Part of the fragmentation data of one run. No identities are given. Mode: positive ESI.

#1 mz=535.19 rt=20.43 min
Abundant (above 30% of base peak): m/z 467.2031
Less abundant (5-30%): m/z 355.0782; 468.2062; 493.3842
Low abundance (below 5%): m/z 73.0288; 89.0601; 107.9669; 133.0857; 158.9636; 198.9642; 226.9506; 239.1476; 299.0610; 311.0887; 356.0818; 381.2591; 469.2025; 494.3869

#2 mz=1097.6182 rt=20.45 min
Abundant (above 30% of base peak): m/z 1097.6185
Less abundant (5-30%): m/z 467.2034; 819.3945
Low abundance (below 5%): m/z 92.0391; 468.2076; 657.3433; 773.5096; 817.3791; 820.3992; 843.3942; 844.4005; 935.5684; 936.5628; 1095.6041

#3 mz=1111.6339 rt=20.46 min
Abundant (above 30% of base peak): m/z 1111.6335
Less abundant (5-30%): m/z 467.2032; 833.4104; 1109.6169
Low abundance (below 5%): m/z 468.2052; 523.1605; 771.4982; 772.5019; 773.5123; 774.5179; 831.3958; 832.3972; 834.4114; 857.4105; 858.4163; 859.4211; 939.5930; 940.5937

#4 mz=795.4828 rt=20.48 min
Abundant (above 30% of base peak): m/z 795.4821
Less abundant (5-30%): m/z 321.1657; 497.3072
Low abundance (below 5%): m/z 73.0289; 92.0461; 195.0024; 198.9734; 322.1689; 437.1331; 467.2014; 469.1584; 498.3104; 539.2407; 540.2484; 604.5372; 633.4307; 634.4342; 793.5118

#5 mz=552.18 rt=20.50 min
Abundant (above 30% of base peak): m/z 467.2028; 468.2061; 550.6260
Less abundant (5-30%): m/z 355.0783; 469.2059
Low abundance (below 5%): m/z 92.0465; 107.9667; 119.0849; 198.9644; 205.1579; 226.9507; 242.9532; 243.9400; 311.0886; 356.0811; 459.3600; 460.3638; 483.1750

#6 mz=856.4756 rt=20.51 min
Abundant (above 30% of base peak): m/z 467.2028; 771.4983; 772.5007
Less abundant (5-30%): m/z 217.1030; 493.2760; 519.2913
Low abundance (below 5%): m/z 91.0577; 226.9510; 243.9402; 355.0767; 468.2057; 494.2794; 676.5818; 677.5901; 773.5043; 854.4503

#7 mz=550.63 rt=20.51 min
Abundant (above 30% of base peak): m/z 467.2031; 550.6262
Less abundant (5-30%): m/z 355.0780; 468.2061
Low abundance (below 5%): m/z 59.0611; 90.9770; 95.0860; 107.9668; 158.9633; 175.9540; 198.9641; 205.1579; 226.9510; 243.9405; 311.0885; 459.3615; 469.2038; 483.1786

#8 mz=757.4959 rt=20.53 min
Abundant (above 30% of base peak): m/z 195.0022
Less abundant (5-30%): m/z 445.1199; 467.2030; 468.2065; 563.5013
Low abundance (below 5%): m/z 57.0705; 71.0860; 85.1013; 89.0599; 133.0855; 196.0053; 446.1235; 469.2006; 564.5038; 585.4836; 586.4863; 755.5709; 757.4925

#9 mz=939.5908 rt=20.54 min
Abundant (above 30% of base peak): m/z 937.5721; 939.5900
Less abundant (5-30%): m/z 467.2008; 771.4984
Low abundance (below 5%): m/z 226.9499; 243.9405; 468.2083; 469.2045; 493.2762; 519.2874; 658.3461; 659.3494; 660.3532; 682.3477; 683.3475; 772.5037; 775.5194; 889.2033

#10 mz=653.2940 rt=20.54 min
Abundant (above 30% of base peak): m/z 535.2678; 579.2571; 580.2598; 594.2802; 621.2676; 653.2933
Less abundant (5-30%): m/z 226.9505; 327.1950; 375.1145; 397.2729; 398.2769; 480.2482; 536.2712; 569.4370; 593.2739; 595.2825; 622.2704; 651.5013

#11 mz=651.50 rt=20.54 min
Abundant (above 30% of base peak): m/z 226.9503; 327.1948; 397.2729; 535.2686; 579.2575; 593.2728; 594.2797; 621.2679; 651.4998
Less abundant (5-30%): m/z 107.9668; 158.9638; 243.9401; 328.1981; 375.1140; 398.2761; 467.2033; 480.2481; 561.2476

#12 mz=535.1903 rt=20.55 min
Abundant (above 30% of base peak): m/z 467.2029
Less abundant (5-30%): m/z 89.0600; 355.0782; 468.2063; 493.3840; 494.3884
Low abundance (below 5%): m/z 73.0289; 85.1015; 107.9668; 133.0852; 226.9505; 239.1472; 243.9404; 299.0608; 300.8837; 311.0877; 381.2614; 469.2026

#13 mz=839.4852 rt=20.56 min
Abundant (above 30% of base peak): m/z 467.2026; 771.4977; 772.5012
Less abundant (5-30%): m/z 73.0289; 226.9502; 493.2745; 519.2920
Low abundance (below 5%): m/z 299.0696; 362.9250; 393.2068; 467.1366; 468.2060; 494.2799; 533.2696; 559.2826; 753.5546; 773.5059; 837.5914

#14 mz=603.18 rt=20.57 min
Abundant (above 30% of base peak): m/z 467.2030
Less abundant (5-30%): m/z 355.0778; 468.2061; 601.4556
Low abundance (below 5%): m/z 81.0698; 83.0855; 89.0596; 95.0853; 97.1010; 107.9664; 109.1011; 198.9634; 226.9507; 243.9409; 311.0899; 356.0814; 407.8425; 469.2024

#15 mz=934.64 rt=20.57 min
Abundant (above 30% of base peak): m/z 657.3427; 681.3422
Less abundant (5-30%): m/z 259.1689; 311.2571; 415.1745; 467.2034; 471.2340; 527.3003; 655.3272; 658.3445; 682.3429; 773.5129
Low abundance (below 5%): m/z 92.0460; 347.0943; 519.2906; 528.3038; 563.2238; 619.2888

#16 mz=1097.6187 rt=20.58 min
Abundant (above 30% of base peak): m/z 1097.6179
Less abundant (5-30%): m/z 819.3947
Low abundance (below 5%): m/z 92.0391; 467.2030; 468.2067; 773.5065; 817.3779; 820.3981; 843.3958; 844.3965; 935.5654; 936.5717; 1095.5985

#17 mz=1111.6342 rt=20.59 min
Abundant (above 30% of base peak): m/z 1111.6337
Less abundant (5-30%): m/z 467.2032; 833.4108; 857.4110
Low abundance (below 5%): m/z 92.0392; 226.9512; 468.2068; 771.4998; 772.4960; 773.5109; 774.5083; 831.3948; 832.3975; 834.4144; 858.4135; 1109.6130

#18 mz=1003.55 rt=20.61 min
Abundant (above 30% of base peak): m/z 935.5651; 936.5687
Less abundant (5-30%): m/z 467.2031; 657.3447; 937.5646
Low abundance (below 5%): m/z 198.9733; 309.2770; 461.1262; 468.2079; 658.3420; 681.3460; 731.4169; 771.4995; 773.5110; 933.5477; 934.5486

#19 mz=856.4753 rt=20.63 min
Abundant (above 30% of base peak): m/z 771.4982; 772.5012
Less abundant (5-30%): m/z 467.2026; 493.2751; 519.2894
Low abundance (below 5%): m/z 217.1040; 226.9509; 243.9416; 468.2077; 494.2803; 676.5872; 773.5052; 854.4513

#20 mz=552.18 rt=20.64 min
Abundant (above 30% of base peak): m/z 467.2029; 468.2063; 550.6262
Less abundant (5-30%): m/z 355.0778; 469.2034
Low abundance (below 5%): m/z 89.0598; 95.0855; 101.0707; 107.9670; 133.0853; 198.9639; 205.1577; 226.9503; 243.9413; 311.0876; 356.0829; 459.3585; 483.1762

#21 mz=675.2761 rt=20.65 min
Abundant (above 30% of base peak): m/z 587.2598; 588.2642; 673.5210; 675.2786
Less abundant (5-30%): m/z 107.9672; 467.2029; 468.2079; 572.2380; 584.2372; 585.2481; 601.2380; 602.2453; 615.2545; 643.2499; 644.2541; 647.2783
Low abundance (below 5%): m/z 349.1984; 589.2691

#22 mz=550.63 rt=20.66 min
Abundant (above 30% of base peak): m/z 467.2028; 550.6258
Less abundant (5-30%): m/z 107.9667; 243.9406; 355.0780; 468.2055
Low abundance (below 5%): m/z 59.0610; 89.0597; 90.9768; 95.0855; 158.9635; 175.9534; 205.1568; 226.9506; 311.0874; 459.3593; 469.2028; 483.1736

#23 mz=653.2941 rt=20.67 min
Abundant (above 30% of base peak): m/z 535.2684; 579.2577; 580.2604; 594.2806; 621.2669; 653.2938
Less abundant (5-30%): m/z 226.9510; 327.1949; 375.1148; 397.2733; 480.2495; 536.2697; 593.2738; 595.2845; 622.2717; 651.4999
Low abundance (below 5%): m/z 561.2474; 566.2855

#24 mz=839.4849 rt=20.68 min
Abundant (above 30% of base peak): m/z 771.4979; 772.5012
Less abundant (5-30%): m/z 467.2035; 493.2747; 519.2903; 773.5028
Low abundance (below 5%): m/z 73.0288; 217.1032; 226.9505; 259.0780; 299.0689; 362.9247; 468.2068; 494.2774; 520.2957; 533.2673; 559.2842; 753.5557

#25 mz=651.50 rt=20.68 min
Abundant (above 30% of base peak): m/z 535.2682; 579.2576; 593.2733; 594.2799; 621.2678
Less abundant (5-30%): m/z 226.9501; 243.9401; 327.1945; 328.1975; 375.1154; 397.2728; 398.2751; 480.2504; 561.2459; 651.5008
Low abundance (below 5%): m/z 465.2262; 503.2428; 583.4570

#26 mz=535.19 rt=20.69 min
Abundant (above 30% of base peak): m/z 467.2028
Less abundant (5-30%): m/z 89.0599; 133.0855; 239.1478; 355.0777; 468.2061; 493.3841; 494.3881
Low abundance (below 5%): m/z 57.0705; 73.0288; 101.0710; 107.9667; 158.9635; 226.9504; 299.0605; 311.0886; 381.2599; 469.2037

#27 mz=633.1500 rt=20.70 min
Abundant (above 30% of base peak): m/z 226.9506; 633.1474
Less abundant (5-30%): m/z 158.9633; 631.4310
Low abundance (below 5%): m/z 71.0863; 85.1016; 89.0600; 90.9765; 107.9667; 243.9409; 321.1671; 339.1177; 357.0663; 358.0686; 362.9249; 467.2027; 479.3694; 493.3869

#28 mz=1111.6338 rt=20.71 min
Abundant (above 30% of base peak): m/z 1111.6334
Less abundant (5-30%): m/z 833.4101
Low abundance (below 5%): m/z 226.9509; 467.2026; 468.2074; 523.1616; 559.2834; 771.4995; 772.5048; 773.5126; 774.5197; 793.4771; 831.3925; 834.4108; 857.4099; 858.4142; 1109.6138

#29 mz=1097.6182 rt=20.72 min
Abundant (above 30% of base peak): m/z 1097.6185
Less abundant (5-30%): m/z 819.3939
Low abundance (below 5%): m/z 467.2036; 657.3376; 773.5131; 817.3787; 818.3821; 820.3981; 843.3947; 844.4016; 935.5663; 936.5733; 1095.6055

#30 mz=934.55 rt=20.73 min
Abundant (above 30% of base peak): m/z 655.3288; 657.3420; 681.3419; 934.5538
Less abundant (5-30%): m/z 92.0461; 467.2040; 656.3288; 658.3424; 682.3455; 773.5110
Low abundance (below 5%): m/z 311.2570; 312.2569; 335.2554; 488.9774; 519.2900; 579.5632; 771.4931; 796.9355

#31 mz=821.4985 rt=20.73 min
Abundant (above 30% of base peak): m/z 821.4951
Less abundant (5-30%): m/z 198.9734; 226.9504; 321.1658; 467.2036; 523.3199; 539.2454; 819.4886
Low abundance (below 5%): m/z 107.9667; 216.9830; 243.9404; 322.1681; 468.2021; 524.3243; 540.2430; 599.4487; 659.4446; 753.5566

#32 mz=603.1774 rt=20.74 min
Abundant (above 30% of base peak): m/z 467.2030
Less abundant (5-30%): m/z 226.9505; 355.0780; 468.2063; 601.4561
Low abundance (below 5%): m/z 57.0708; 81.0703; 89.0602; 95.0861; 97.1017; 107.9667; 109.1010; 158.9637; 243.9395; 311.0885; 407.8406; 469.2047; 601.2610

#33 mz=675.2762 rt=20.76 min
Abundant (above 30% of base peak): m/z 587.2598; 588.2667; 643.2501; 673.5217; 675.2773
Less abundant (5-30%): m/z 59.0498; 467.2037; 572.2365; 573.2427; 584.2369; 585.2437; 589.2689; 601.2414; 615.2543; 616.2604; 644.2523; 647.2798; 648.2874

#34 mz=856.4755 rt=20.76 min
Abundant (above 30% of base peak): m/z 771.4980; 772.5013
Less abundant (5-30%): m/z 467.2035; 493.2751; 773.5071
Low abundance (below 5%): m/z 217.1041; 226.9507; 243.9401; 309.2401; 468.2057; 494.2786; 519.2893; 676.5852; 787.4891

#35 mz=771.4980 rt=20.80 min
Abundant (above 30% of base peak): m/z 493.2749; 771.4976
Less abundant (5-30%): m/z 195.0023; 494.2790; 519.2911
Low abundance (below 5%): m/z 92.0462; 185.0423; 226.9514; 309.2422; 335.2555; 467.2030; 520.2935; 609.4439

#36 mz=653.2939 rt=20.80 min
Abundant (above 30% of base peak): m/z 535.2685; 579.2574; 580.2604; 594.2802; 621.2683; 653.2931
Less abundant (5-30%): m/z 226.9508; 243.9403; 327.1952; 375.1144; 397.2726; 480.2491; 536.2711; 561.2496; 593.2728; 595.2845; 622.2703
Low abundance (below 5%): m/z 503.2440

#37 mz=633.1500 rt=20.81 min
Abundant (above 30% of base peak): m/z 633.1465
Less abundant (5-30%): m/z 226.9503
Low abundance (below 5%): m/z 90.9769; 107.9669; 158.9630; 339.1177; 356.0699; 357.0660; 358.0669; 359.0635; 467.2007; 479.3701; 631.4335

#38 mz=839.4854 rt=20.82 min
Abundant (above 30% of base peak): m/z 771.4979; 772.5013
Less abundant (5-30%): m/z 217.1035; 226.9504; 467.2026; 493.2751; 494.2764; 519.2920
Low abundance (below 5%): m/z 73.0288; 243.9414; 299.0703; 362.9235; 520.2947; 533.2735; 559.2820; 753.5567; 773.5055; 837.5022

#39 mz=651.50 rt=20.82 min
Abundant (above 30% of base peak): m/z 226.9505; 535.2686; 579.2574; 593.2732; 594.2806; 621.2679
Less abundant (5-30%): m/z 158.9634; 243.9408; 327.1945; 328.1977; 375.1148; 397.2726; 398.2762; 480.2500; 561.2454; 651.4977
Low abundance (below 5%): m/z 107.9671; 566.2844

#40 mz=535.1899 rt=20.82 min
Abundant (above 30% of base peak): m/z 467.2029
Less abundant (5-30%): m/z 89.0598; 133.0855; 226.9505; 239.1477; 355.0783; 468.2058; 493.3842; 494.3876
Low abundance (below 5%): m/z 73.0289; 107.9667; 158.9632; 243.9406; 299.0605; 311.0887; 381.2584; 469.2025; 495.2959

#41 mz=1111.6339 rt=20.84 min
Abundant (above 30% of base peak): m/z 1111.6338
Less abundant (5-30%): m/z 833.4099; 834.4137
Low abundance (below 5%): m/z 226.9503; 467.2037; 541.1758; 559.2869; 771.4997; 772.5045; 773.5126; 774.5177; 793.4824; 831.3956; 832.3973; 857.4081; 858.4111; 1109.6166

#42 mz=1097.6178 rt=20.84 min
Abundant (above 30% of base peak): m/z 1097.6180
Less abundant (5-30%): m/z 819.3937
Low abundance (below 5%): m/z 467.2030; 468.2051; 509.1474; 773.5153; 774.5138; 817.3801; 820.3975; 843.3949; 844.3959; 935.5634; 936.5729; 961.5753; 962.5955; 1095.5934

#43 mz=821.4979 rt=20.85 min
Abundant (above 30% of base peak): m/z 821.4941
Less abundant (5-30%): m/z 198.9735; 226.9505; 243.9411; 321.1658; 467.2011; 819.4934
Low abundance (below 5%): m/z 107.9668; 158.9640; 322.1702; 468.2065; 523.3261; 524.3219; 539.2398; 599.4440; 659.4450; 753.5507; 754.5612

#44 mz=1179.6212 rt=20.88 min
Abundant (above 30% of base peak): m/z 1111.6340; 1112.6371
Less abundant (5-30%): m/z 467.2034; 771.4998; 833.4094; 1113.6371
Low abundance (below 5%): m/z 226.9510; 597.1990; 619.1749; 637.1924; 772.5030; 793.4819; 794.4864; 834.4221; 857.4164; 858.4156; 897.4014; 1110.6071

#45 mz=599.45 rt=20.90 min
Abundant (above 30% of base peak): m/z 599.4472
Less abundant (5-30%): m/z 158.9633; 226.9504; 243.9405; 597.4327
Low abundance (below 5%): m/z 85.1013; 90.9766; 107.9668; 109.1012; 133.0855; 175.9536; 255.2309; 259.9151; 260.9297; 311.9276; 328.9164; 467.8081; 511.3727

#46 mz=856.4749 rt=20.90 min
Abundant (above 30% of base peak): m/z 771.4985; 772.5010
Less abundant (5-30%): m/z 226.9504; 243.9406; 467.2026; 493.2744; 519.2900
Low abundance (below 5%): m/z 158.9631; 217.1031; 311.9274; 362.9236; 379.9145; 468.2066; 494.2758; 676.5778; 773.5101; 787.4900; 789.5070

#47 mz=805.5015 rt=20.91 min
Abundant (above 30% of base peak): m/z 467.2028; 805.4951
Less abundant (5-30%): m/z 198.9734; 226.9505; 243.9407; 495.2899; 496.2947; 551.2802; 617.5491; 803.4859
Low abundance (below 5%): m/z 90.9766; 107.9666; 158.9630; 311.2562; 311.9266; 328.9168; 333.2003; 379.9142

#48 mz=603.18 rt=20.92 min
Abundant (above 30% of base peak): m/z 467.2029
Less abundant (5-30%): m/z 226.9506; 243.9405; 355.0784; 468.2060; 601.4581
Low abundance (below 5%): m/z 83.0865; 90.9778; 95.0866; 107.9670; 109.1014; 158.9633; 175.9542; 198.9649; 311.0879; 407.8425; 469.2036; 601.2585

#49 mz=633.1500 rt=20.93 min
Abundant (above 30% of base peak): m/z 633.1475
Less abundant (5-30%): m/z 226.9505
Low abundance (below 5%): m/z 90.9771; 158.9634; 356.0708; 357.0677; 358.0676; 631.4327

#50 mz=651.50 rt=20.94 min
Abundant (above 30% of base peak): m/z 226.9506; 243.9406; 327.1948; 375.1144; 397.2729
Less abundant (5-30%): m/z 90.9768; 107.9667; 158.9634; 328.1979; 398.2753; 535.2688; 579.2582; 593.2728; 594.2798; 621.2675; 651.4990
Low abundance (below 5%): m/z 175.9530; 227.9536

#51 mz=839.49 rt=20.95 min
Abundant (above 30% of base peak): m/z 226.9506; 771.4980; 772.5011
Less abundant (5-30%): m/z 362.9246; 467.2032; 493.2751; 519.2905; 773.5052
Low abundance (below 5%): m/z 73.0288; 90.9772; 158.9634; 217.1047; 243.9411; 294.9368; 299.0705; 430.9118; 494.2794; 559.2831

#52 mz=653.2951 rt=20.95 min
Abundant (above 30% of base peak): m/z 226.9505; 243.9406; 375.1144
Less abundant (5-30%): m/z 90.9768; 107.9667; 158.9635; 327.1947; 328.1981; 376.1180; 397.2726; 398.2766; 535.2692; 579.2577; 580.2595; 594.2812; 621.2685; 651.4971; 653.2929

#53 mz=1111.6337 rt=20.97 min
Abundant (above 30% of base peak): m/z 1111.6338
Less abundant (5-30%): m/z 833.4106; 834.4127; 857.4118
Low abundance (below 5%): m/z 226.9509; 467.2031; 523.1631; 771.4974; 773.5181; 774.5147; 831.3916; 858.4137; 1109.6177

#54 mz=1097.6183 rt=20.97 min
Abundant (above 30% of base peak): m/z 1097.6185
Less abundant (5-30%): m/z 819.3945
Low abundance (below 5%): m/z 467.2041; 509.1443; 657.3371; 773.5114; 774.5199; 817.3796; 820.3988; 843.3949; 844.3965; 935.5629; 936.5613; 961.5844; 962.5914; 1029.5151; 1095.6016

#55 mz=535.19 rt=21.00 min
Abundant (above 30% of base peak): m/z 467.2029
Less abundant (5-30%): m/z 89.0599; 107.9668; 133.0855; 158.9633; 226.9502; 239.1478; 243.9404; 355.0779; 468.2058; 493.3857; 494.3887
Low abundance (below 5%): m/z 90.9768; 299.0601; 311.0882; 381.2600; 469.2020; 495.3031

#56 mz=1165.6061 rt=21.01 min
Abundant (above 30% of base peak): m/z 1097.6190; 1098.6216
Less abundant (5-30%): m/z 467.2030; 583.1813; 819.3947; 843.3916; 961.5792; 962.5797; 1099.6246
Low abundance (below 5%): m/z 468.2052; 605.1612; 623.1740; 820.4000; 844.4025; 859.3873; 883.3883; 1029.5278; 1096.6217

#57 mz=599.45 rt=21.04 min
Abundant (above 30% of base peak): m/z 226.9507; 243.9408; 599.4476
Less abundant (5-30%): m/z 90.9767; 107.9668; 158.9635; 597.4327
Low abundance (below 5%): m/z 109.1012; 133.0856; 175.9537; 242.9243; 259.9140; 260.9304; 311.9273; 328.9175; 379.9150; 511.3694; 597.3083

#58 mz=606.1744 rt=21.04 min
Abundant (above 30% of base peak): m/z 606.1747
Less abundant (5-30%): m/z 226.9505; 390.8540; 403.2408; 463.1408; 464.1436; 468.2063; 469.2055; 491.1352; 492.1394; 604.4490
Low abundance (below 5%): m/z 243.9404; 333.1998; 407.8413; 465.1379; 467.2010; 493.1316; 519.1302

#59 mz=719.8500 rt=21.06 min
Abundant (above 30% of base peak): m/z 226.9505; 243.9407
Less abundant (5-30%): m/z 90.9765; 158.9634; 311.9273; 362.9242; 397.2731
Low abundance (below 5%): m/z 107.9668; 175.9530; 227.9539; 242.9240; 267.1576; 294.9365; 379.9149; 467.2017; 490.8127; 540.7896; 717.5430

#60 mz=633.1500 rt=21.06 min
Abundant (above 30% of base peak): m/z 226.9505; 633.1472
Less abundant (5-30%): m/z 158.9635
Low abundance (below 5%): m/z 90.9766; 92.0477; 107.9670; 243.9403; 294.9390; 357.0677; 362.9249

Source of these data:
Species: Nostoc punctiforme
Mass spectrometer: Q Exactive
Preparation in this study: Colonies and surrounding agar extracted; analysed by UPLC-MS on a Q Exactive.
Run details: extract: agar surrounding colonies; strain: ATCC 29133 (PCC 73102); genotype: pks2 knockout
Dataset: Nostoc punctiforme ATCC 29133
MassIVE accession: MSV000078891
